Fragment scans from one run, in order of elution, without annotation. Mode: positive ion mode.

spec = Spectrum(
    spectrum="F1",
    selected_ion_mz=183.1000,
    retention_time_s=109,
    masses=[123.0771,127.1052,130.9420,137.0960,141.9560,143.0027,159.9651,165.0499,166.0360,166.0559,167.0656,177.9871,178.9724,183.0971],
    heights=[8,6,4,5,5,8,44,5,6,5,6,7,5,100]
)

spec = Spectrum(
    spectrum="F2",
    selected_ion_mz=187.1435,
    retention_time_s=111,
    masses=[84.9630,97.0694,141.0498,152.1039,153.0911,168.9952,169.1144,169.1395,170.1210,170.1557,181.9485,187.1449],
    heights=[3,5,4,2,2,3,2,14,6,3,2,100]
)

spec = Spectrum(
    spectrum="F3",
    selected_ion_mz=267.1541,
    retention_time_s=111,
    masses=[128.1557,149.1186,189.1072,202.1207,207.1454,213.0475,215.9968,217.1673,222.1179,237.1001,248.0953,249.1334,251.1943,265.1520],
    heights=[94,56,51,70,100,84,54,70,87,62,86,46,83,92]
)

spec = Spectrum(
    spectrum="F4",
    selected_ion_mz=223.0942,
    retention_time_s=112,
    masses=[97.1097,105.0333,126.0220,158.0622,161.0847,177.9867,180.0100,187.0921,201.1623,204.0405,223.0907],
    heights=[16,15,10,21,10,9,13,8,13,5,100]
)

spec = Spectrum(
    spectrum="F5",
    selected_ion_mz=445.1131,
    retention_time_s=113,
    masses=[139.0331,178.0324,233.0254,233.0565,233.0821,234.0271,234.0772,234.1024,235.0986,269.1395,303.1776,311.2602,331.0337,343.1657,350.9803,377.1738,390.1061,443.3098],
    heights=[16,18,16,20,100,20,24,21,14,14,14,19,17,21,15,18,17,15]
)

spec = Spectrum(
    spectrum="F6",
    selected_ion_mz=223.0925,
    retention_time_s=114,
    masses=[99.0821,111.0616,156.1462,164.0671,195.0571,214.0152,223.0910],
    heights=[10,12,3,20,6,6,100]
)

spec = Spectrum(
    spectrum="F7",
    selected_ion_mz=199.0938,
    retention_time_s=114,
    masses=[94.0649,105.0372,160.0881,181.0582,181.0901,185.0510,199.0920],
    heights=[14,24,15,42,4,6,100]
)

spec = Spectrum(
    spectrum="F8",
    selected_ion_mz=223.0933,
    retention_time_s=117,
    masses=[164.0666,195.1287,205.0866,206.0699,223.0930],
    heights=[2,2,4,3,100]
)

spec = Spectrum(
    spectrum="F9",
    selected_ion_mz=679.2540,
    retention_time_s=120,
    masses=[337.1057,338.0751,338.1096,365.1345,366.1382,367.1415],
    heights=[57,5,14,100,23,5]
)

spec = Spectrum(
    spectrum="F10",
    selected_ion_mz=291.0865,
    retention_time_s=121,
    masses=[119.0670,123.0441,127.0412,130.0495,139.0366,149.0814,163.0394,165.0051,165.0635,166.0590,168.1040,190.0449,201.0500,207.0447,207.0675,251.0599,271.1535,291.0823],
    heights=[21,35,18,21,60,23,20,17,16,16,17,15,18,20,24,16,23,100]
)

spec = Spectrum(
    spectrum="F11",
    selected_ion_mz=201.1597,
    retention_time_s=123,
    masses=[141.0918,158.9671,159.9650,162.1025,165.0914,167.0700,168.1001,183.0966,183.1764,184.1357,185.1131,201.1596],
    heights=[6,6,3,3,8,7,6,8,8,16,6,100]
)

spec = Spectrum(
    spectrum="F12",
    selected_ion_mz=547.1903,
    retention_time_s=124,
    masses=[233.0707,337.1078,338.1043],
    heights=[12,100,17]
)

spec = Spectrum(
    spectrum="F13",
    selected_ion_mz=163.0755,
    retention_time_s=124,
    masses=[105.0297,159.9749],
    heights=[100,31]
)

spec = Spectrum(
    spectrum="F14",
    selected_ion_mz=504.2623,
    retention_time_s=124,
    masses=[109.1053,159.1526,172.1308,190.0750,190.1066,190.1452,191.1445,192.1642,233.0693,291.0981,293.1026,295.1588,313.0286,329.0535,337.1050,338.0973,360.1095,493.1219],
    heights=[5,8,31,8,17,100,10,7,6,6,8,6,7,6,18,6,7,6]
)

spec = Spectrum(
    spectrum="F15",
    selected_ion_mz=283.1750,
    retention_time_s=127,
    masses=[83.0497,98.9730,105.0312,125.0946,133.0920,153.0972,167.1358,177.1131,178.1069,181.1724,183.1010,185.1492,195.1817,247.2475,256.1488,265.2531,266.2655,281.1476],
    heights=[26,25,35,25,51,24,24,58,24,26,32,26,25,27,32,100,34,22]
)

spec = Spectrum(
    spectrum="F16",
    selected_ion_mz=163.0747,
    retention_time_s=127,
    masses=[105.0321,163.0751],
    heights=[37,100]
)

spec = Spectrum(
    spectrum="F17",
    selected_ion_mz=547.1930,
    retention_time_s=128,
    masses=[202.1444,204.1582,233.0770,337.0296,337.1042,338.1075],
    heights=[7,12,17,5,100,24]
)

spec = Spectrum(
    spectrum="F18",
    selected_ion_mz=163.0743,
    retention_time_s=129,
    masses=[105.0338,163.0734],
    heights=[35,100]
)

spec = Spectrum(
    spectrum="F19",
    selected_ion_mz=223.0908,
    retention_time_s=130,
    masses=[98.9532,121.0867,128.0673,138.1354,158.9990,159.9829,176.0607,177.0919,188.1400,190.1410,195.0667],
    heights=[46,67,83,100,52,65,80,70,54,59,48]
)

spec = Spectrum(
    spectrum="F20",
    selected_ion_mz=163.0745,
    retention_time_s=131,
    masses=[105.0203,105.0329,119.0697,163.0775],
    heights=[31,80,23,100]
)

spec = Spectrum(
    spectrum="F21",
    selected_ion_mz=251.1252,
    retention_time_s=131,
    masses=[95.0585,105.0331,160.9836,183.0906,185.0364,205.0936,205.1167,207.1482,217.0246,225.0908,232.1176,247.0685,251.1221],
    heights=[6,17,5,5,8,6,7,8,6,5,4,8,100]
)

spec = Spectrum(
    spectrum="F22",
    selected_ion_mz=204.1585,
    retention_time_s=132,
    masses=[115.0201,123.0825,126.1242,141.0925,144.1299,145.1423,151.0743,168.1353,168.1571,169.0818,170.0723,186.1115,186.1386,187.0971,191.0636,201.9854,202.1371,204.1565],
    heights=[5,3,8,8,7,3,6,4,4,9,3,3,4,19,3,3,3,100]
)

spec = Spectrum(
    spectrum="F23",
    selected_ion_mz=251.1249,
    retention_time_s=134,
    masses=[84.0836,134.0441,141.0813,149.0110,161.1037,166.0473,177.0719,193.0548,193.0846,207.0595,211.0000,232.1223,235.0168,249.1915,251.1245],
    heights=[19,3,9,4,13,8,12,7,7,8,8,8,18,11,100]
)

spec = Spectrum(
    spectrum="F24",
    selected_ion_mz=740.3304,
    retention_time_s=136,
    masses=[184.1309,185.0822,244.1555,260.1516,262.1645,263.1673,501.1511],
    heights=[12,5,6,20,100,13,5]
)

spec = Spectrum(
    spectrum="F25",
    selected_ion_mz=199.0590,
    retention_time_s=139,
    masses=[85.0285,95.0455,95.0847,105.0389,111.0419,121.0881,123.0443,125.0278,137.0651,140.0440,141.0462,153.0239,155.0371,155.0740,165.1304,173.0770,181.1255,183.1501],
    heights=[26,23,24,67,28,24,100,40,42,93,31,49,28,48,33,31,41,31]
)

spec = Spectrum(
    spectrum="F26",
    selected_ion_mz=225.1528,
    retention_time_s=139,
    masses=[105.0240,122.0632,123.1199,151.0386,153.0374,167.0300,167.0726,190.1273,191.0497,195.0253,197.1899,207.1437,209.1494,223.1189],
    heights=[52,40,55,44,45,23,90,33,34,36,63,100,33,61]
)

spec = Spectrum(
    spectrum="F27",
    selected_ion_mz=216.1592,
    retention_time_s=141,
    masses=[91.0425,99.0451,100.0765,102.0512,102.0961,103.0597,105.0284,116.0655,144.0777,169.0272,169.0788,170.1523,204.0578,211.0115,216.1624],
    heights=[15,17,9,27,5,30,16,19,17,6,13,39,18,12,100]
)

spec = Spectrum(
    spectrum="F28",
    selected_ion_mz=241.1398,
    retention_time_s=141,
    masses=[111.0808,116.0614,125.0856,149.0799,151.0390,164.0730,176.0295,177.0949,196.1038,205.0645,212.1549,222.1073,223.0575,224.1517,226.0792,227.0885,235.0762,241.1416],
    heights=[10,9,6,9,8,11,7,10,7,7,9,8,8,8,9,8,6,100]
)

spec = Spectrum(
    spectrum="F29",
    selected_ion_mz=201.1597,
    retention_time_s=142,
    masses=[86.0934,111.1112,136.0380,136.0944,162.0692,165.0886,165.1387,171.0910,183.0954,183.1360,184.1644],
    heights=[41,27,41,48,47,33,15,38,26,49,100]
)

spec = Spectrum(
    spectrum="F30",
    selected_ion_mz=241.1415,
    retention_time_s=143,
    masses=[109.1036,117.0520,124.9797,126.0448,133.0831,139.0996,164.0756,165.0895,165.1162,167.0466,172.9446,181.0918,185.1158,194.0920,198.1530,209.0490,223.1352,241.1394],
    heights=[7,8,9,9,12,8,10,7,9,8,9,11,8,9,10,9,7,100]
)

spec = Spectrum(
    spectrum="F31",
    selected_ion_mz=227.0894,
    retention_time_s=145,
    masses=[109.0896,121.0657,123.0218,124.0367,149.0608,181.0502,183.0267,208.1558,209.0826,209.1637,211.1068,217.0751,225.1632,227.0887],
    heights=[10,13,17,8,20,8,11,22,19,17,9,9,11,100]
)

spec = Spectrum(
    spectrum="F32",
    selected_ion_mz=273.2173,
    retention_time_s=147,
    masses=[86.0942,114.0541,125.0970,160.0638,189.1197,199.1057,205.0824,210.1252,214.1564,220.1340,237.1920,238.1685,245.1021,255.1829,255.2031,256.1637,271.1887,273.2181],
    heights=[10,14,6,18,5,7,5,5,5,6,14,6,5,9,7,8,6,100]
)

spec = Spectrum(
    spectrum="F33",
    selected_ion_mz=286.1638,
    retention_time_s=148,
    masses=[100.0764,167.0638,172.0374,172.0597,173.0692,182.1096,187.1502,196.1781,208.2252,210.1442,211.1104,213.1123,221.1108,225.0654,227.1350,242.1358,266.1241,286.1597],
    heights=[20,34,24,100,16,18,17,17,17,21,16,49,15,16,21,17,18,67]
)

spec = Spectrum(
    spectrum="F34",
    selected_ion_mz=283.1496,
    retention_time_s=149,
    masses=[95.0896,141.0727,155.1465,167.1403,175.1252,194.1472,207.0872,216.0272,225.1928,241.2061,245.2268,247.2411,248.2362,265.1455,265.2450,267.1922,281.1433,283.1467],
    heights=[4,4,7,4,6,4,4,5,4,4,4,5,4,29,10,5,6,100]
)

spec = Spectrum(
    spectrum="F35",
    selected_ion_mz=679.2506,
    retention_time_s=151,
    masses=[337.0447,337.1043,338.0630,338.1058,365.1358,366.1388],
    heights=[5,60,5,13,100,20]
)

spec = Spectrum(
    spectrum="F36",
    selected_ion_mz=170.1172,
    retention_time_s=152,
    masses=[79.0108,117.0322,125.0965,125.1195,135.0810,142.1259,153.0710,153.0931,154.0847,170.1141],
    heights=[8,6,5,6,6,7,7,10,3,100]
)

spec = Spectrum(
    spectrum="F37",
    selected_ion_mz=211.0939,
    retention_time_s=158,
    masses=[105.0323,111.0851,135.0798,137.0622,149.0632,150.0648,151.1084,165.0612,170.1285,193.1298,211.0932],
    heights=[8,13,11,6,100,15,11,11,14,16,61]
)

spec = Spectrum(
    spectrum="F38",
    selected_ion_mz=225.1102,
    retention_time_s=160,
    masses=[121.0116,121.0321,125.0973,139.0676,160.0007,160.0313,161.0795,165.0260,167.1073,172.2202,179.0741,182.0824,189.1727,198.1500,207.0528,207.1090,209.1600,225.1088],
    heights=[14,13,15,11,13,12,13,11,15,11,12,10,11,12,12,30,31,100]
)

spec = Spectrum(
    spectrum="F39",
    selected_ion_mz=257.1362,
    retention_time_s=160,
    masses=[93.0747,99.0410,105.0336,123.0845,124.1204,143.0839,160.9865,163.0826,163.1188,186.1045,197.0757,200.1680,204.0918,205.0313,222.0813,231.0237,238.0759,257.1336],
    heights=[3,4,4,3,3,4,3,3,5,4,3,3,3,5,4,3,3,100]
)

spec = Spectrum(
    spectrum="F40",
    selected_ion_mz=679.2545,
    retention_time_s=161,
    masses=[337.1059,338.1057,365.1359,366.1384],
    heights=[66,12,100,20]
)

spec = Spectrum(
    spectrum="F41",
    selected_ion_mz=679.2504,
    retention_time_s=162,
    masses=[337.1029,338.1037,365.0612,365.1359,366.1384,367.1400],
    heights=[54,12,5,100,26,4]
)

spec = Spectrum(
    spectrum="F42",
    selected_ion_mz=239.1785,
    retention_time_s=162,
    masses=[95.0878,105.0356,163.0704,164.0734,169.0765,175.1223,179.0928,181.0339,193.0889,197.0780,217.0558,220.1033,221.1648,222.0661,223.1411,233.0357,235.0887,239.1764],
    heights=[18,20,57,18,19,17,21,16,16,17,16,16,44,15,20,17,56,100]
)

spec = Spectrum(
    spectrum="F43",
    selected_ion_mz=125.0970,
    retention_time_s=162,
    masses=[97.0969,102.9684,105.0674,107.0849,125.0978],
    heights=[14,5,5,11,100]
)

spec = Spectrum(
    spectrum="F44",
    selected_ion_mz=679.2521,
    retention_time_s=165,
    masses=[337.1049,338.1041,365.1345,366.1376,367.1389],
    heights=[58,12,100,22,4]
)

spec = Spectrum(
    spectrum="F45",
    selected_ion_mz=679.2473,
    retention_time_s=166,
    masses=[337.1062,338.1049,365.0633,365.1355,366.1370],
    heights=[52,11,5,100,19]
)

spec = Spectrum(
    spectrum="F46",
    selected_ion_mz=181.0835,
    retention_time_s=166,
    masses=[93.0718,159.9628,163.1050,166.0441,181.0824],
    heights=[6,3,3,6,100]
)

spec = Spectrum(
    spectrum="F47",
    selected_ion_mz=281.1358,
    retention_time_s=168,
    masses=[97.1091,99.0475,110.0685,123.0420,151.0710,151.1513,177.0578,177.1597,186.0390,195.0579,218.1149,225.0881,241.0609,247.1654,262.2200,265.1547,279.0878,281.1323],
    heights=[12,17,11,12,10,10,12,11,16,11,10,12,12,16,13,13,18,100]
)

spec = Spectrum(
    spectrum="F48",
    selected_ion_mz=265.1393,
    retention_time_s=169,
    masses=[97.1029,121.0952,125.0670,137.0245,167.1110,201.0882,204.1027,219.0280,231.0525,234.0856,245.1673,247.1094,247.1332,249.1112,252.9711,255.9263,259.1635,265.1379],
    heights=[7,7,10,5,14,7,8,7,6,7,7,5,12,25,10,7,5,100]
)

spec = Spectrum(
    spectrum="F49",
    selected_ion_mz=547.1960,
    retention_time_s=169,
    masses=[233.0781,234.0777,337.1034,338.1039],
    heights=[15,5,100,30]
)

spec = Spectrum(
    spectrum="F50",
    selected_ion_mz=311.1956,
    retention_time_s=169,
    masses=[95.0264,119.0893,147.0814,179.0339,188.0651,211.0992,223.0937,237.0934,249.0598,265.0716,265.1232,289.0197,292.1233,293.1482,293.1818,297.1261,309.1612,309.1850],
    heights=[53,63,55,55,59,53,49,49,52,84,61,53,59,100,98,62,98,64]
)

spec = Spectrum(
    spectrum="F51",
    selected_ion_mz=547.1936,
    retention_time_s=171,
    masses=[133.0859,177.1064,221.1401,233.0818,337.1017,338.1020,339.1145,545.1812],
    heights=[11,9,5,9,100,15,5,7]
)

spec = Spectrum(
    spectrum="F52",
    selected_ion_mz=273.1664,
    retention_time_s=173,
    masses=[77.0233,123.0395,137.0924,142.0811,149.0551,158.0754,171.1244,175.0922,183.0062,185.1351,189.8558,214.1932,219.1013,249.0886,257.1230,257.1451,257.1795,273.1673],
    heights=[8,9,6,8,7,6,6,8,6,6,10,7,6,6,7,6,8,100]
)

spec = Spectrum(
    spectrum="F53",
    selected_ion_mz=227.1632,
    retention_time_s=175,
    masses=[93.0627,99.0459,105.0403,109.1003,123.0793,127.0735,127.1097,135.1050,149.1377,151.1173,169.1198,173.1239,173.1598,191.1387,193.0762,208.1363,209.1570,211.1002],
    heights=[13,19,13,29,29,31,100,17,23,29,35,30,16,28,16,17,99,17]
)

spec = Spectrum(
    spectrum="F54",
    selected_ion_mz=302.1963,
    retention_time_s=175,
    masses=[142.0891,147.1146,149.1064,188.0687,188.0953,189.1121,198.0613,210.1265,227.1326,235.0639,245.0823,256.1939,273.2294,279.0854,282.1726,282.2175,283.1933,300.1288],
    heights=[52,37,28,44,47,36,28,35,30,29,36,100,29,28,31,41,52,41]
)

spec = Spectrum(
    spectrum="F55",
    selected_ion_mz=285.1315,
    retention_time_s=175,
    masses=[97.0654,109.0978,141.1345,167.1150,167.1343,185.1233,191.1362,198.1236,199.1404,222.1793,225.1032,238.1375,265.1456,283.1036,283.1572,283.1946,283.2508,283.2715],
    heights=[58,38,38,53,68,85,70,57,48,65,41,42,50,97,100,48,65,53]
)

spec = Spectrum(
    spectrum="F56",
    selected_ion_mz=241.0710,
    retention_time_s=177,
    masses=[99.0048,149.1293,163.0775,167.1358,181.0376,186.0713,188.0591,189.0645,197.1256,199.1318,200.2063,223.0979,225.0577,225.1017,225.1363,239.1467,239.1672,241.0673],
    heights=[68,38,98,36,66,30,38,34,63,37,36,60,34,100,46,55,56,60]
)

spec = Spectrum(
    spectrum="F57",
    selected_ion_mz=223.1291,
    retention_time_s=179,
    masses=[81.0643,109.0597,123.0714,134.0321,161.0961,163.0352,167.1030,182.0491,183.0783,197.0099,204.1459,205.0612,205.1397,205.1718,207.1440,221.0302,221.1473,223.1299],
    heights=[15,9,7,6,10,4,9,11,9,7,10,6,9,8,13,10,7,100]
)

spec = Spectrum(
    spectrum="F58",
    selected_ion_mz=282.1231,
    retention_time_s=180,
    masses=[97.1005,112.1094,123.0508,140.1558,156.0791,167.1442,177.0796,195.0657,209.0890,219.0401,219.2177,224.0857,245.1411,263.0727,263.2187,265.2599,266.1581,266.1955],
    heights=[87,55,60,55,58,72,59,52,69,54,75,53,68,73,76,100,54,53]
)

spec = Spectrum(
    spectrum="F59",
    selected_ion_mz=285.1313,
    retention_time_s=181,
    masses=[105.0373,111.0989,139.0952,141.0620,153.0844,176.0427,181.1266,183.0929,199.1992,219.2245,225.0928,229.0764,235.0905,269.1434,283.1206,283.1878,283.2256,285.1273],
    heights=[5,6,5,5,5,6,5,5,6,5,5,5,6,10,8,6,5,100]
)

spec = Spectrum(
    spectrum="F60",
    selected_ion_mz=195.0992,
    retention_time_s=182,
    masses=[107.0734,133.1031,135.0855,140.0547,154.1084,171.9528,195.0972],
    heights=[13,12,14,14,11,12,100]
)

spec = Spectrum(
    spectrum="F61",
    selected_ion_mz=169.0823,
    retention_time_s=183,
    masses=[97.1040,109.0614,109.0942,109.1055,123.0513,123.1130,133.1024,151.1138,152.1068,155.9844,169.0815],
    heights=[2,6,6,9,7,6,6,4,4,10,100]
)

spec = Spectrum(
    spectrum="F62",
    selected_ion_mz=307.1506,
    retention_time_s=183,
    masses=[105.9366,135.1117,166.0677,177.1044,209.0930,238.1355,245.0861,273.1509,287.1046,289.0592,289.1526,290.1861,291.1517,291.1838,305.1352,305.1935,305.3119,307.1503],
    heights=[5,5,4,6,6,4,6,6,6,4,5,6,4,10,9,4,4,100]
)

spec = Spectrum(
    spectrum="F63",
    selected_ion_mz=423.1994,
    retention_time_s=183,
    masses=[109.0592,137.0588,167.0664,180.9966,183.0998,186.0829,187.1231,222.1443,235.0871,261.1079,269.0944,295.1540,299.1979,337.1118,367.1841,387.1651,418.8142,421.2702],
    heights=[50,57,88,96,57,51,55,58,69,99,68,54,68,53,50,66,54,100]
)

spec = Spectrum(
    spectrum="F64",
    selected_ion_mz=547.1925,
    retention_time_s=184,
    masses=[233.0685,305.0871,307.1440,337.1031,338.1071,339.1114],
    heights=[11,4,9,100,26,8]
)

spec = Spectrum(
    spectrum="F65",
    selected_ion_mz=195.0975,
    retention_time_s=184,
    masses=[95.0870,105.0323,119.0827,149.1262,177.0928,192.9984,195.0956],
    heights=[13,9,10,12,12,13,100]
)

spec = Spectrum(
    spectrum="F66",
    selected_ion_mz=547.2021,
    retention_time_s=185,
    masses=[108.0831,133.0980,233.0765,237.1462,259.1507,287.1056,307.1406,313.1062,337.0226,337.1064,338.1056,339.1456,361.1435,528.1641,544.1580,545.1931,545.2403,545.2809],
    heights=[5,6,13,5,5,6,5,6,6,100,20,5,5,7,6,9,8,7]
)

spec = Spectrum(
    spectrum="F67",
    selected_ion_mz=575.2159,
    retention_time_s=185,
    masses=[105.0710,181.0454,203.0072,211.1004,219.1618,227.0515,245.0699,263.0737,269.1006,337.0416,337.1016,338.1069,365.1345,385.1790,386.0904,387.1478,389.1779,415.1689],
    heights=[14,22,15,13,13,12,41,20,12,11,25,11,100,13,20,25,14,55]
)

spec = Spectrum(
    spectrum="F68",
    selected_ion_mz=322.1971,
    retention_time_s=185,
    masses=[77.0261,110.0974,135.0429,151.9975,153.0267,175.0385,176.0708,192.1443,204.0563,206.1214,217.0789,244.1173,249.0582,288.1711,289.1545,302.9783,304.1895,322.1969],
    heights=[9,9,8,9,9,8,8,8,7,9,7,10,7,8,7,7,16,100]
)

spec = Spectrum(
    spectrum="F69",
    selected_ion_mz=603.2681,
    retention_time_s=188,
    masses=[212.0750,245.0001,245.0627,255.0800,261.1141,263.0812,263.1257,265.1386,319.1570,337.1090,338.1033,339.1391,345.1056,365.1113,365.1341,393.1869,415.1609,416.1404],
    heights=[13,15,14,31,14,34,21,23,17,34,14,17,14,24,28,19,100,23]
)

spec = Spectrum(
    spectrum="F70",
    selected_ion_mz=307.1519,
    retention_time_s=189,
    masses=[137.0400,149.0950,153.0421,156.0774,170.1564,181.0883,181.1271,199.0332,221.0942,226.1400,246.1402,248.1319,289.1885,290.1656,298.1380,305.1367,305.2342,307.1500],
    heights=[6,4,4,3,4,3,4,4,6,3,3,3,3,4,4,6,3,100]
)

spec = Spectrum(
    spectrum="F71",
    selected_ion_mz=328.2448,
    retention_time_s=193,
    masses=[153.0607,187.0066,213.0910,221.1173,252.1891,270.1987,270.2249,284.1166,285.2108,291.1885,291.2125,292.1890,295.1771,309.1946,310.2266,326.1583,326.2058,328.2434],
    heights=[10,9,9,11,19,17,15,11,11,11,17,10,10,15,17,11,9,100]
)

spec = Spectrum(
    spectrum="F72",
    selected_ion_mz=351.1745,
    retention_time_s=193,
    masses=[149.1076,150.0996,184.1098,192.0374,205.1113,208.0708,229.0540,233.0626,243.0642,251.0787,293.1570,302.0383,308.0894,332.2159,333.3020,349.1573,349.1939,351.1759],
    heights=[11,10,11,9,7,8,8,12,11,9,8,7,10,12,7,28,18,100]
)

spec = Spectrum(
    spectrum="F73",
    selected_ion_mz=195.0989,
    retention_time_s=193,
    masses=[111.0630,121.1001,149.0837,149.1025,153.0600,190.0154,195.0952],
    heights=[9,11,8,7,10,19,100]
)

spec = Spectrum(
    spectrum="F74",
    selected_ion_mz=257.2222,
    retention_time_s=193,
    masses=[91.0438,99.0443,100.0506,128.0665,155.1063,164.0865,175.1147,179.0410,195.1305,212.1330,221.1501,229.0645,239.1400,241.1070,241.1406,241.1848,251.0435,257.2257],
    heights=[5,7,6,5,6,5,6,6,9,5,8,5,5,5,5,5,5,100]
)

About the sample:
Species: Homo sapiens
Acquired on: maXis
Preparation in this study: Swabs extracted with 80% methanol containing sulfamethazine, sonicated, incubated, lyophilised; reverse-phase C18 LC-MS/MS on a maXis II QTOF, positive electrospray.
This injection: extract: 80% methanol; material: skin swab; treatment: decomposition of donor body outdoors; method: reverse phase C18, positive ESI, maXis II; clinical group: deceased
Data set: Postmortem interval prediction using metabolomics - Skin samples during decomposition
